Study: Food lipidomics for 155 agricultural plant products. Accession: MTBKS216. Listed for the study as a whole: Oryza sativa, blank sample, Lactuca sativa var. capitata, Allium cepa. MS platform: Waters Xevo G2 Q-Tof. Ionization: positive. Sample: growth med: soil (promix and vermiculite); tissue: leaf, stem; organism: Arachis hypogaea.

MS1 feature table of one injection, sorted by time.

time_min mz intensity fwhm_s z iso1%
6.54 894.691 6.6e2 10 - -
6.54 1467.933 3.9e2 11 - -
6.57 631.579 8.8e2 4 - -
6.57 785.651 5.3e2 10 - -
6.57 787.613 4.7e2 9 - -
6.59 517.495 1.7e3 5 - -
6.59 894.542 1.3e3 8 - -
6.59 896.711 1.2e3 13 - -
6.59 149.024 9.5e2 19 - -
6.59 698.709 7.6e2 4 - -
6.59 823.676 7.3e2 9 - -
6.59 409.383 5.2e2 10 - -
6.59 882.688 5.1e2 16 - -
6.59 883.538 4.3e2 10 - -
6.60 429.370 1.2e3 12 - -
6.60 149.932 1.0e3 13 - -
6.60 555.452 7.0e2 3 - -
6.60 697.494 5.0e2 3 - -
6.60 413.370 4.9e2 8 - -
6.60 1002.809 4.8e2 4 - -
6.60 696.485 4.4e2 8 - -
6.60 1081.809 3.3e2 5 - -
6.62 1000.792 1.5e3 5 - -
6.62 1037.771 6.4e2 4 - -
6.62 553.544 5.2e2 6 - -
6.62 1433.227 5.2e2 4 - -
6.62 628.562 4.7e2 11 - -
6.62 392.287 4.4e2 15 - -
6.62 825.687 4.2e2 8 - -
6.62 783.559 3.9e2 9 - -
6.62 845.682 3.5e2 7 - -
6.62 686.641 3.2e2 7 - -
6.63 865.685 1.9e3 6 - -
6.63 429.327 1.3e3 4 - -
6.63 544.548 1.1e3 8 1 53
6.63 430.372 7.7e2 13 - -
6.63 757.552 6.6e2 5 - -
6.63 825.705 6.0e2 11 - -
6.63 713.499 3.8e2 4 - -
6.65 873.602 1.7e3 5 - -
6.65 398.394 9.2e2 5 - -
6.65 716.541 8.1e2 15 - -
6.65 430.320 5.4e2 7 - -
6.65 582.475 5.0e2 19 - -
6.65 874.744 4.4e2 7 - -
6.65 865.701 1.4e3 5 1 73
6.65 863.756 9.2e2 5 - -
6.65 759.560 9.0e2 5 - -
6.65 715.505 5.8e2 4 - -
6.65 575.510 4.9e2 5 - -
6.65 880.627 4.6e2 5 - -
6.65 859.709 4.0e2 3 - -
6.65 151.125 3.6e2 5 - -
6.67 910.752 9.3e2 5 1 55
6.67 930.757 6.3e2 7 - -
6.67 983.811 4.0e2 6 - -
6.68 634.571 1.5e3 6 - -
6.68 170.135 1.3e3 3 - -
6.68 930.796 8.6e2 6 - -
6.68 188.959 8.5e2 21 - -
6.68 581.477 7.4e2 5 - -
6.68 207.159 3.9e2 4 - -
6.68 1439.968 3.5e2 3 - -
6.69 687.635 8.4e2 3 - -
6.69 190.951 7.3e2 3 - -
6.69 716.684 6.8e2 2 - -
6.69 692.516 6.7e2 6 - -
6.69 739.705 5.9e2 2 - -
6.69 717.654 5.6e2 4 - -
6.69 1440.992 4.6e2 2 - -
6.69 889.764 4.3e2 4 - -
6.69 887.714 4.6e2 5 - -
6.69 897.725 4.6e2 4 - -
6.69 783.574 4.1e2 3 - -
6.69 766.619 3.4e2 5 - -
6.70 688.651 1.1e3 3 - -
6.70 929.619 8.8e2 5 - -
6.70 780.553 6.5e2 4 - -
6.70 673.477 4.9e2 2 - -
6.70 401.375 4.6e2 4 - -
6.70 594.481 4.5e2 1 - -
6.70 698.662 3.5e2 2 - -
6.70 1467.994 1.4e3 8 - -
6.70 749.618 1.1e3 2 - -
6.70 691.501 8.8e2 3 - -
6.70 688.499 7.1e2 4 - -
6.70 1026.829 6.6e2 6 1 85
6.70 593.448 5.7e2 4 - -
6.70 783.648 4.9e2 2 - -
6.70 718.507 4.0e2 2 - -
6.70 695.472 3.5e2 7 - -
6.71 1107.791 7.7e2 3 - -
6.71 1438.961 6.8e2 6 - -
6.71 427.389 6.7e2 2 - -
6.71 815.677 4.8e2 2 - -
6.71 765.607 4.6e2 3 - -
6.71 709.604 4.4e2 1 - -
6.71 128.106 3.3e2 5 - -
6.71 635.577 8.6e2 5 - -
6.71 756.571 7.4e2 1 - -
